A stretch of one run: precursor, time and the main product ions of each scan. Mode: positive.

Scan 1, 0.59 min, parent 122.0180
TALL (>50%): 91.066, 97.992.

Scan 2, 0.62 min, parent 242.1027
TALL (>50%): 242.100. SHORT (<15%): 111.025, 146.995, 163.009, 165.051, 185.971, 201.926, 218.010, 219.014, 239.942.

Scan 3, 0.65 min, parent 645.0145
TALL (>50%): 645.021. MEDIUM (15-50%): 220.112, 271.894, 289.820, 354.865, 365.931, 406.714, 506.911, 561.894, 583.930.

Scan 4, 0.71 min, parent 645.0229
TALL (>50%): 645.024. MEDIUM (15-50%): 273.973, 352.256, 362.018, 436.876, 452.943, 484.402, 532.947, 589.033, 642.002.

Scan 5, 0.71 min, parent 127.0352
TALL (>50%): 84.958, 102.969. SHORT (<15%): 100.074.

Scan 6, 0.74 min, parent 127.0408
TALL (>50%): 84.960, 127.039. MEDIUM (15-50%): 102.967. SHORT (<15%): 98.060, 108.045, 116.968, 120.976.

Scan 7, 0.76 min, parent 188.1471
TALL (>50%): 114.091, 128.105, 131.115, 145.133. MEDIUM (15-50%): 83.084, 115.092, 146.136, 152.954, 163.942, 169.133.

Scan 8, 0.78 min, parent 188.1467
TALL (>50%): 128.105, 145.134. MEDIUM (15-50%): 86.095, 114.083, 131.117, 153.017. SHORT (<15%): 143.959, 164.982, 172.957, 177.019.

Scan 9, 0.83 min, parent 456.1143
TALL (>50%): 188.985, 268.943, 351.020, 433.099. MEDIUM (15-50%): 153.949, 170.971, 171.959, 189.969, 286.950, 433.061.

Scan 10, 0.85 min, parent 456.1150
TALL (>50%): 188.985, 433.099. MEDIUM (15-50%): 135.936, 152.966, 153.948, 170.974, 171.955, 250.931, 268.944, 351.017.

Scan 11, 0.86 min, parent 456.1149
TALL (>50%): 433.098. MEDIUM (15-50%): 152.963, 170.973, 188.987, 189.972, 250.928, 268.944, 284.917, 351.006, 352.026.

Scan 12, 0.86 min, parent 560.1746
TALL (>50%): 202.052. MEDIUM (15-50%): 122.093, 220.062, 381.113. SHORT (<15%): 83.085, 100.112, 203.054, 204.046, 382.115, 383.112.

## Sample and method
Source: Homo sapiens
Acquired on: impact
Method: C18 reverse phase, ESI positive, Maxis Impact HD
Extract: ethanol-water (9:1)
Material: feces
Time: day 6
Clinical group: healthy
Title: Malawi Legume Study
Tags: Stool, metabolomics
MassIVE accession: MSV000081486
